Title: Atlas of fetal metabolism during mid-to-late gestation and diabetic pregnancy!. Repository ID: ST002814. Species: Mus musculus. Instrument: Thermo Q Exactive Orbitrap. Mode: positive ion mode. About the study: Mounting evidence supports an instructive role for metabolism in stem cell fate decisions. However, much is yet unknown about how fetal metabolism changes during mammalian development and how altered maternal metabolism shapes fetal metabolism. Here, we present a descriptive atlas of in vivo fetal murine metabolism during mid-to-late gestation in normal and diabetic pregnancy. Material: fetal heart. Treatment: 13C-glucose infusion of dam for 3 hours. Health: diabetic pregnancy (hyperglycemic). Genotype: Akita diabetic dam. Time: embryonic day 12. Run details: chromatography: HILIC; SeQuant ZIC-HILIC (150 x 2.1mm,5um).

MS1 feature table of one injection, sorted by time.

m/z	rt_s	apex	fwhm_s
153.1273	781	4.7e3	68
212.0637	784	3.0e4	28
428.0363	784	4.6e3	39
167.0471	784	4.4e3	46
145.1084	788	6.4e3	25
416.0272	788	4.3e3	57
212.0579	791	2.2e4	43
185.1537	791	4.1e3	117
400.8870	795	1.0e4	88
336.9147	795	8.0e3	18
212.0622	799	3.9e4	18
451.1190	799	8.9e3	14
379.8995	799	4.0e3	40
262.9068	802	4.4e3	36
149.0597	802	4.0e3	93
212.0783	806	8.9e3	141
79.0240	806	4.0e3	61
212.1792	809	1.3e4	18
223.9542	809	1.1e4	186
141.0509	817	3.7e4	287
217.9499	817	2.9e4	179
198.9432	817	7.1e3	141
199.9900	817	4.2e3	33
193.0016	820	4.9e3	148
212.1765	827	2.0e4	21
116.0022	827	8.6e3	206
242.9992	827	7.8e3	169
79.0405	827	4.9e3	32
261.1207	831	1.9e4	206
143.0484	831	6.0e3	166
275.0907	835	1.5e4	246
79.0147	835	5.8e3	21
113.0600	835	4.4e3	121
212.1258	838	2.9e4	32
325.8963	838	1.1e4	28
278.8617	838	8.9e3	28
300.8436	838	8.3e3	28
382.8873	838	6.5e3	21
259.9372	838	5.0e3	14
277.0946	838	4.7e3	97
366.9100	838	4.6e3	14
257.9325	842	2.6e5	28
262.8879	842	8.9e4	28
274.9589	842	7.7e4	32
284.8698	842	4.6e4	32
279.9144	842	4.6e4	28
212.0587	842	3.4e4	75
306.8516	842	1.5e4	28
360.9056	842	1.4e4	25
469.0203	842	8.3e3	25
473.9759	842	6.7e3	21
320.9273	842	5.5e3	78
316.9275	845	4.7e3	18
212.1790	849	1.6e4	71
399.8455	849	6.6e3	22
331.0017	849	4.1e3	29
375.9248	849	4.1e3	54
337.8985	852	1.7e5	25
354.9251	852	1.1e5	25
342.8540	852	5.0e4	25
359.8805	852	4.4e4	25
364.8359	852	3.6e4	29
258.1193	852	2.0e4	43
416.8721	852	9.0e3	22
400.8953	852	8.1e3	18
140.0212	852	7.7e3	301
280.9835	852	7.4e3	152
462.8543	852	6.7e3	18
405.8498	852	6.2e3	18
380.8099	852	5.7e3	18
453.9023	852	5.1e3	85
171.9593	852	4.6e3	89
161.0921	852	4.3e3	39
268.1036	852	4.3e3	82
548.9860	852	4.3e3	15
386.8175	856	1.3e4	29
79.0404	856	4.4e3	43
240.9978	859	5.3e3	135
165.0704	859	4.8e3	118
373.9445	863	6.2e3	128
311.9445	863	5.2e3	75
454.8691	863	5.0e3	61
419.9147	863	4.9e3	75
284.9877	863	4.8e3	89
214.1800	863	4.6e3	110
247.9825	867	5.2e3	114
291.0682	870	2.5e4	253
174.0009	870	1.5e4	142
197.0086	870	1.3e4	162
233.9675	870	1.1e4	121
239.9639	870	9.6e3	156
212.9856	870	7.1e3	142
260.9971	870	6.6e3	110
103.0870	870	4.4e3	22
199.9899	870	4.1e3	53
209.0688	874	2.7e4	134
297.9600	874	2.5e4	169
250.9939	874	1.9e4	124
257.1525	874	1.4e4	109
274.0566	874	1.4e4	169
